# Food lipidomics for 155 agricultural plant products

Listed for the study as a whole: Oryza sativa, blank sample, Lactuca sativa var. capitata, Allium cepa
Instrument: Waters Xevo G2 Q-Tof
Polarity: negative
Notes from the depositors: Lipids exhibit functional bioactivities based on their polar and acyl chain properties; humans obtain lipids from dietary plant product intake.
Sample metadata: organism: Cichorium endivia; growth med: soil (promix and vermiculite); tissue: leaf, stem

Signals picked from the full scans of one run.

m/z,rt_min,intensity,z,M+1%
1010.795,6.70,2.0e2,-,-
136.050,6.70,2.0e2,-,-
900.725,6.70,1.7e2,-,-
968.599,6.70,1.6e2,-,-
973.782,6.70,4.7e2,-,-
914.734,6.70,4.6e2,-,-
916.709,6.70,3.8e2,1,47
835.670,6.70,2.1e2,-,-
897.673,6.71,6.9e2,-,-
158.973,6.71,6.7e2,-,-
696.480,6.71,6.5e2,-,-
1444.963,6.71,5.9e2,-,-
1024.745,6.71,3.2e2,1,66
672.473,6.71,5.5e2,-,-
963.751,6.71,5.1e2,1,63
938.522,6.72,2.7e2,-,-
142.885,6.72,2.4e2,-,-
604.581,6.72,3.1e2,-,-
974.797,6.72,3.1e2,-,-
1441.941,6.72,1.8e2,-,-
110.040,6.72,4.7e2,-,-
849.622,6.72,3.6e2,-,-
542.540,6.72,2.6e2,-,-
791.417,6.72,2.2e2,-,-
123.055,6.72,2.2e2,-,-
581.477,6.72,1.8e2,-,-
1106.779,6.72,1.6e2,-,-
913.723,6.73,7.4e2,-,-
697.475,6.73,6.1e2,-,-
670.466,6.73,3.2e2,-,-
850.623,6.73,3.1e2,-,-
605.588,6.73,2.0e2,-,-
142.882,6.73,3.1e2,-,-
870.613,6.73,2.8e2,-,-
917.704,6.73,2.2e2,-,-
769.439,6.73,1.7e2,-,-
603.577,6.74,5.5e2,-,-
952.526,6.74,2.6e2,-,-
696.469,6.74,5.6e2,-,-
849.606,6.74,5.2e2,-,-
694.463,6.74,4.1e2,-,-
518.461,6.74,2.0e2,-,-
1444.946,6.74,7.0e2,-,-
698.498,6.74,3.1e2,-,-
451.459,6.74,2.8e2,-,-
800.693,6.74,2.1e2,-,-
547.516,6.75,4.7e2,-,-
972.791,6.75,3.9e2,-,-
148.053,6.75,2.7e2,-,-
802.554,6.75,1.7e2,-,-
322.722,6.76,4.0e2,-,-
195.809,6.76,3.0e2,-,-
871.628,6.76,2.8e2,-,-
917.716,6.76,2.7e2,-,-
485.281,6.76,1.7e2,-,-
1446.944,6.76,2.1e2,-,-
199.808,6.77,2.7e2,-,-
942.716,6.77,2.1e2,-,-
669.458,6.77,5.3e2,-,-
542.532,6.77,2.8e2,-,-
697.492,6.77,4.3e2,-,-
182.837,6.77,2.2e2,-,-
673.484,6.78,3.4e2,-,-
1129.809,6.78,2.7e2,-,-
320.708,6.78,4.3e2,-,-
951.525,6.78,2.1e2,1,80
694.451,6.79,3.6e2,-,-
322.711,6.79,2.6e2,-,-
842.597,6.79,2.2e2,1,50
672.466,6.79,4.9e2,-,-
785.698,6.79,1.6e2,-,-
219.851,6.79,2.0e2,-,-
123.059,6.80,2.4e2,-,-
134.036,6.80,2.2e2,-,-
793.427,6.80,1.8e2,-,-
1096.781,6.80,1.9e2,-,-
956.773,6.80,1.5e2,-,-
870.623,6.81,4.9e2,-,-
937.545,6.81,3.2e2,-,-
535.505,6.81,2.6e2,-,-
124.055,6.81,1.8e2,-,-
158.978,6.81,4.6e2,-,-
774.682,6.81,3.2e2,-,-
801.696,6.81,1.6e2,-,-
696.470,6.82,5.6e2,-,-
756.448,6.82,2.3e2,-,-
1059.806,6.82,1.8e2,-,-
697.490,6.83,5.5e2,1,32
899.714,6.83,2.0e2,-,-
110.037,6.83,1.6e2,-,-
670.447,6.83,2.4e2,-,-
322.718,6.84,3.8e2,-,-
775.681,6.84,2.0e2,-,-
180.841,6.85,6.7e2,-,-
784.700,6.85,6.0e2,-,-
144.883,6.86,3.9e2,-,-
543.478,6.87,3.2e2,-,-
517.460,6.87,2.4e2,-,-
763.613,6.87,1.8e2,-,-
899.665,6.87,3.3e2,-,-
